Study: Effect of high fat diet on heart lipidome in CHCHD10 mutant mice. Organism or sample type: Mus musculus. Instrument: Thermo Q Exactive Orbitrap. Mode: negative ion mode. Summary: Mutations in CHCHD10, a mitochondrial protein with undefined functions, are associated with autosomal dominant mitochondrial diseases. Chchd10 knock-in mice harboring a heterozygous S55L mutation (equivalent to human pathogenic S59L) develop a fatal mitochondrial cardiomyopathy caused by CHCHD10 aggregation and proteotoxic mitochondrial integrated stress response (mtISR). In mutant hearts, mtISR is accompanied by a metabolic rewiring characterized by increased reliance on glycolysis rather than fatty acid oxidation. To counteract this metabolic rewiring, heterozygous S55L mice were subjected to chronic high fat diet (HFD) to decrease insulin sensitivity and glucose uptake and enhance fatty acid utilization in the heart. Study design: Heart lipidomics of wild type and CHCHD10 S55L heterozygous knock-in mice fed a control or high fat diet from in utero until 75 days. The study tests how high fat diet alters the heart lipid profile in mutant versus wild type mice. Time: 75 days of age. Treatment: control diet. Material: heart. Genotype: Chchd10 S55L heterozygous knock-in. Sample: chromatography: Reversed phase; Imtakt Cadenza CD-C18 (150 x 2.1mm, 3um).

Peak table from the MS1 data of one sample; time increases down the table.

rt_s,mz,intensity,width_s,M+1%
890,868.5310,2.0e5,6,82
890,968.5641,1.3e5,13,49
890,737.4964,7.8e4,12,-
890,1122.5109,6.6e4,19,-
891,1116.4933,6.1e4,19,72
891,1064.4831,5.7e4,16,102
892,1003.5245,1.9e5,14,-
892,1002.5104,1.2e5,13,-
892,1066.4803,8.0e4,17,67
892,977.5113,5.5e4,14,88
892,831.4994,5.2e4,9,-
893,720.4909,1.5e5,17,-
893,1048.5060,1.5e5,14,68
893,999.4922,8.9e4,14,65
893,695.4657,8.0e4,17,-
893,1038.4979,6.3e4,18,-
893,971.5230,6.1e4,8,-
894,908.5187,2.8e5,14,42
894,1054.5234,1.7e5,17,86
894,1070.4955,5.8e4,12,-
894,1041.4875,4.9e4,9,88
896,935.5371,4.9e5,15,40
896,902.5290,2.7e5,12,44
896,934.5222,2.7e5,14,-
896,980.5183,2.6e5,13,68
896,964.5398,9.6e4,13,59
896,212.6426,9.5e4,13,-
896,1071.5107,7.1e4,14,-
896,991.6398,6.2e4,15,-
896,970.5169,6.0e4,15,-
897,790.5397,2.1e5,10,50
897,998.4895,1.4e5,15,-
897,1004.5285,1.2e5,15,43
897,995.5062,1.1e5,14,58
897,976.5045,9.9e4,15,-
897,1166.9916,7.1e4,83,-
897,1133.4769,5.4e4,3,71
897,917.4878,5.0e4,18,-
898,927.5224,4.4e5,13,49
898,719.4872,2.9e5,21,-
898,1037.4915,9.5e4,18,-
898,1065.9948,7.1e4,25,-
898,820.5147,5.7e4,7,-
898,1063.4890,4.9e4,14,-
899,989.4926,5.7e4,14,-
900,944.5108,9.3e4,15,65
901,1592.0693,1.7e5,10,91
901,895.5329,9.4e4,12,62
901,1012.5498,6.0e4,12,-
902,944.5634,1.6e5,13,52
902,710.4772,1.3e5,12,46
902,937.5246,5.3e4,10,-
902,814.5172,5.1e4,13,73
902,1013.4953,4.9e4,13,-
904,863.5608,5.5e4,20,-
905,769.5032,6.2e5,12,45
905,892.5316,2.2e5,15,51
905,870.4695,1.7e5,14,-
905,808.5503,1.1e5,14,58
905,973.4419,7.5e4,14,86
905,1007.4598,7.2e4,13,-
905,837.4910,6.1e4,8,49
905,931.4395,6.0e4,13,83
905,1566.0546,5.1e4,12,90
905,473.2824,5.1e4,13,-
905,1543.0553,5.0e4,13,66
906,844.4670,2.4e5,13,61
906,916.4661,2.4e5,13,62
906,1574.0220,1.9e5,9,107
906,984.4537,1.3e5,15,-
906,906.4678,1.0e5,13,-
906,869.5306,9.3e4,15,-
906,866.5498,6.5e4,14,-
906,1058.4594,5.8e4,13,-
907,922.4836,5.0e5,14,52
907,543.4381,3.5e5,11,49
907,526.4476,3.3e5,12,52
907,939.4731,1.7e5,14,45
907,884.4849,1.6e5,11,51
907,938.4580,1.3e5,12,-
907,934.4376,1.0e5,13,45
907,764.5236,9.3e4,16,40
907,912.4540,9.3e4,13,46
907,1596.0020,9.2e4,11,87
907,765.5770,7.9e4,12,37
907,960.5235,6.3e4,18,-
907,887.4613,6.2e4,11,-
907,929.4424,5.8e4,9,-
907,1002.4268,5.7e4,14,-
907,594.4350,5.2e4,11,58
908,849.5047,1.8e5,14,-
908,990.4693,1.8e5,12,62
908,516.4187,1.3e5,13,49
908,812.4858,7.0e4,15,-
908,900.4897,6.5e4,14,-
908,1052.4411,6.2e4,12,65
909,780.4800,9.6e4,14,40
909,985.4573,8.4e4,14,-
909,956.4619,5.3e4,13,-
909,723.5215,5.1e4,9,59
909,848.4681,4.9e4,12,42
909,1006.4433,4.9e4,12,-
911,795.5188,1.8e5,14,52
911,750.5407,9.1e4,12,54
911,1035.5762,5.3e4,14,-
912,933.4537,5.3e4,14,-
912,871.5327,5.0e4,14,60
913,893.5616,1.2e5,19,-
913,821.4711,9.6e4,9,-
913,834.5659,8.9e4,16,66
913,1398.8105,8.1e4,13,95
915,804.4806,2.5e5,12,45
915,872.4677,7.6e4,7,-
917,854.5877,5.2e4,7,-
918,900.5762,3.1e5,16,54
918,1085.4729,4.9e4,6,-
919,784.5137,3.6e5,17,48
919,823.5508,3.5e5,12,-
919,1030.5237,1.8e5,16,85
919,797.5341,1.4e5,10,56
919,1568.0677,1.2e5,9,71
919,952.5073,1.1e5,3,53
919,1518.0538,8.7e4,9,88
920,911.5369,5.1e5,16,-
920,766.5370,3.4e5,13,40
920,956.5179,3.3e5,16,-
920,845.5571,2.2e5,15,27
920,979.5244,1.9e5,19,57
920,886.5142,1.6e5,14,62
920,974.4893,1.6e5,15,56
920,826.6252,1.2e5,12,-
920,206.6424,1.2e5,13,-
920,967.6395,9.2e4,15,-
920,1042.4816,8.5e4,19,56
920,1047.5111,7.8e4,14,-
920,221.1541,7.3e4,7,-
920,1046.4961,7.2e4,7,-
920,870.5860,6.8e4,10,56
920,972.4946,6.5e4,13,-
920,1041.4931,5.9e4,16,-
920,1033.5347,5.7e4,6,-
920,902.5118,5.4e4,16,73
921,817.5359,5.1e5,16,79
921,910.5200,3.3e5,14,-
921,878.5306,2.7e5,15,52
921,858.5653,1.9e5,10,-
921,1013.4938,1.1e5,14,-
921,946.5184,9.0e4,14,-
922,963.5399,3.3e5,17,84
922,206.8929,7.5e4,13,20
922,1599.0940,5.6e4,9,-
922,948.5211,4.9e4,19,-
924,820.5122,3.2e5,15,-
924,978.5086,1.2e5,15,-
924,940.5400,1.1e5,10,63
924,1025.5094,9.2e4,17,84
925,828.4812,1.5e5,10,48
925,954.5061,9.8e4,5,-
925,1032.5302,8.2e4,19,-
925,973.5012,7.0e4,8,-
925,1092.4913,6.5e4,15,-
926,760.4922,4.7e5,13,42
926,912.5401,2.9e5,16,88
926,927.5224,2.6e5,12,79
926,957.5217,1.8e5,16,96
926,819.5337,1.7e5,16,-
926,791.5436,8.5e4,7,-
926,971.4944,7.9e4,16,-
926,969.4937,7.0e4,16,-
926,1020.4979,5.9e4,12,-
926,1598.0858,5.1e4,12,-
926,825.9399,5.0e4,12,-
927,1024.5055,1.4e5,20,-
927,790.5411,9.8e4,16,-
927,1014.4992,8.4e4,16,-
927,340.2026,6.0e4,6,-
927,1017.4884,5.6e4,8,-
928,812.5471,3.0e5,10,51
928,1527.0640,1.7e5,9,90
928,836.5228,1.1e5,13,-
929,909.5507,2.3e5,13,-
929,686.4768,2.1e5,13,35
929,995.5071,7.5e4,17,81
929,880.5350,5.3e4,17,-
930,881.4779,2.3e5,11,-
930,926.5916,1.6e5,10,49
930,869.5343,6.2e4,13,82
930,1151.6336,5.8e4,12,-
932,837.5270,8.1e4,8,-
932,949.4644,5.7e4,11,-
932,944.5113,5.7e4,16,50
933,830.4813,3.1e5,11,43
933,803.4615,1.2e5,13,38
933,829.4659,8.8e4,11,-
933,875.4596,8.6e4,12,66
933,1068.6692,7.1e4,13,75
933,843.4797,6.0e4,9,63
933,844.4209,5.3e4,8,85
933,865.4603,5.3e4,9,-
933,780.5509,5.3e4,11,67
934,1195.7322,5.5e5,13,73
934,718.4821,5.1e5,12,38
934,953.5395,2.2e5,13,58
934,882.4814,1.1e5,11,40
934,1263.7163,7.9e4,13,-
934,831.5478,7.5e4,7,-
934,898.4664,7.0e4,9,49
934,848.5419,5.8e4,13,-
935,748.5189,3.3e5,15,25
935,910.5593,1.0e5,19,-
935,970.5265,8.9e4,9,-
935,1165.6904,8.1e4,15,64
935,1021.5255,7.3e4,12,48
936,792.5192,2.0e5,14,45
936,969.5653,6.1e4,12,-
938,839.5050,1.8e5,13,49
938,1007.5101,6.6e4,7,66
938,749.4960,6.3e4,9,-
939,939.5251,2.1e5,11,-
939,839.5636,9.4e4,19,-
939,832.5496,7.5e4,15,44
939,939.9939,5.0e4,8,-
940,860.5820,1.1e5,13,58
940,931.9965,1.0e5,13,26
941,1247.7244,3.3e5,12,69
941,880.5104,1.2e5,9,43
941,748.4921,1.2e5,11,-
941,1264.7159,1.2e5,14,64
941,1315.7131,9.1e4,8,56
941,907.4930,5.9e4,13,-
942,797.4710,5.9e4,9,-
943,780.4799,1.7e5,13,47
943,838.5610,1.5e5,18,-
943,855.4641,7.3e4,11,-
943,950.5841,6.3e4,14,-
943,602.8916,5.7e4,20,52
943,833.4832,5.1e4,11,-
945,821.5294,3.3e5,14,-
945,843.5101,3.0e5,14,52
945,811.4995,1.2e5,12,-
945,1517.0566,1.0e5,8,117
945,931.4939,8.9e4,14,52
945,915.4716,6.9e4,13,-
945,970.5757,5.9e4,16,86
945,859.4866,5.8e4,15,-
945,893.4674,5.3e4,7,-
945,1535.1055,5.1e4,9,-
945,888.4553,4.9e4,7,-
946,808.5142,4.1e5,18,51
946,231.9315,3.0e5,111,-
946,838.5191,2.9e5,14,44
946,847.4863,2.5e5,14,41
946,898.4861,2.0e5,12,50
946,898.5527,1.7e5,13,34
946,791.4973,1.1e5,11,-
946,911.4977,9.2e4,11,52
946,248.9217,9.2e4,18,-
946,820.4682,8.5e4,14,49
946,905.4811,8.0e4,13,78
946,634.8815,7.6e4,29,59
946,851.5178,7.4e4,9,48
946,960.4545,7.3e4,9,73
946,966.4671,6.6e4,11,56
946,914.4586,6.6e4,12,-
946,928.4854,5.0e4,13,-
947,902.5921,6.3e5,12,54
947,860.4979,1.5e5,15,38
947,837.4929,1.4e5,16,-
947,825.5049,1.1e5,13,-
947,1539.0384,1.0e5,9,79
947,873.4992,7.0e4,14,71
947,265.1476,6.2e4,28,-
947,895.4789,5.5e4,7,-
947,784.5492,5.0e4,11,-
948,858.5124,2.0e5,11,-
948,868.5326,1.6e5,9,-
948,822.5319,1.4e5,15,-
948,846.4715,8.8e4,13,-
948,688.4581,8.5e4,11,53
948,892.4669,8.3e4,14,-
948,753.4714,8.2e4,13,-
948,1508.0901,7.7e4,11,143
948,1528.0850,7.0e4,8,125
948,894.4701,6.0e4,14,-
948,1536.1058,5.4e4,13,-
949,841.5224,5.0e5,11,-
949,774.5097,3.2e5,14,-
949,784.5142,2.3e5,18,54
949,909.5135,1.4e5,15,-
949,913.5420,7.1e4,9,-
949,903.4929,6.9e4,7,-
949,1594.0843,5.0e4,8,-
950,744.4983,4.4e5,12,-
950,795.5588,6.2e4,7,-
950,1166.9909,6.2e4,38,-
950,768.5399,5.0e4,7,-
952,1221.7474,3.2e5,10,71
952,946.5698,1.3e5,10,-
952,856.5070,1.1e5,8,-
952,1029.5385,8.5e4,9,-
952,1585.1180,6.8e4,6,88
953,866.5476,2.1e5,10,-
953,1012.5490,1.6e5,9,45
953,961.5517,1.3e5,9,-
953,1006.5340,8.9e4,7,69
953,924.5609,8.8e4,9,47
953,960.5385,7.8e4,9,-
953,836.5377,5.5e4,13,-
954,797.5354,1.1e5,10,-
954,910.5168,9.7e4,13,-
954,1273.7383,8.0e4,6,-
954,804.4807,7.9e4,7,60
954,952.5272,7.1e4,7,-
954,1208.7619,6.9e4,7,-
955,869.5566,5.6e5,22,41
955,788.5491,2.6e5,12,59
955,778.5694,1.3e5,9,47
955,1054.5223,1.2e5,6,-
955,1003.5143,1.1e5,5,66
955,1568.0683,8.3e4,8,75
955,650.9495,6.9e4,22,-
955,379.2682,6.7e4,48,-
955,810.5658,6.3e4,10,-
955,1580.0933,5.7e4,6,106
956,908.5197,2.0e5,25,-
956,810.5281,1.9e5,24,-
956,1559.1018,1.3e5,8,92
956,922.5678,1.1e5,8,-
956,965.5416,8.8e4,22,-
956,1041.4871,6.3e4,6,-
956,997.5031,5.5e4,15,-
957,916.5710,5.8e5,13,54
957,986.5351,5.5e5,24,48
957,1048.5054,1.2e5,8,49
957,766.5376,9.4e4,6,-
957,995.4955,7.6e4,7,-
959,935.5342,4.1e5,24,56
959,902.5308,3.3e5,18,61
959,982.5257,1.3e5,17,-
959,236.1052,1.3e5,22,-
960,850.6287,5.7e5,10,-
960,991.6385,1.7e5,7,-
960,720.4974,1.7e5,9,-
960,998.4897,1.7e5,16,72
960,964.5411,1.6e5,14,-
960,1055.5386,1.6e5,14,58
960,849.9190,1.3e5,13,127
960,1037.4942,1.1e5,17,59
961,212.6427,3.9e5,14,-
961,847.5336,3.6e5,13,51
961,212.5198,1.0e5,9,-
962,212.8936,1.6e5,14,-
962,747.5663,1.4e5,12,33
962,760.4928,1.2e5,9,-
963,934.5230,3.9e5,20,-
963,851.2200,1.5e5,13,36
963,834.5654,9.2e4,17,-
964,980.5171,4.5e5,17,54
964,814.5606,3.1e5,17,-
964,733.5032,1.9e5,10,53
964,796.5145,1.1e5,14,-
964,835.5688,8.3e4,16,-
965,650.9486,1.3e5,5,32
965,992.6440,9.4e4,16,-
967,817.5609,9.0e4,10,-
967,824.5447,7.8e4,8,-
967,897.5564,7.5e4,14,-
968,249.9778,1.8e5,20,-
968,212.7682,6.8e4,15,-
969,808.5346,3.9e5,14,52
969,1572.1189,1.4e5,7,62
969,235.9259,1.0e5,8,-
969,891.5568,6.9e4,8,-
970,799.5475,3.0e5,23,-
970,797.5350,1.0e5,15,-
970,960.5372,9.4e4,17,-
971,977.5381,5.9e5,13,58
971,893.5664,4.6e5,16,-
971,1544.0680,2.4e5,12,97
971,896.5554,1.7e5,13,-
971,1266.9829,1.5e5,25,-
971,961.5492,1.3e5,15,57
971,1570.0831,1.2e5,8,64
971,1221.7462,1.1e5,8,77
971,874.5590,9.3e4,8,-
971,1039.5058,8.6e4,10,-
971,695.4644,8.4e4,10,-
971,294.1788,8.0e4,7,-
971,1568.0674,5.7e4,9,-
972,221.1542,8.4e4,27,-
974,823.4867,1.4e5,10,35
974,845.5541,7.8e4,8,-
974,970.5203,7.3e4,14,-
974,242.1759,5.5e4,20,-
975,806.4960,5.2e5,10,43
975,1012.5506,1.6e5,13,65
975,1576.0742,1.4e5,9,76
975,830.4981,9.6e4,14,54
975,927.5214,9.5e4,14,-
975,988.5446,9.3e4,15,-
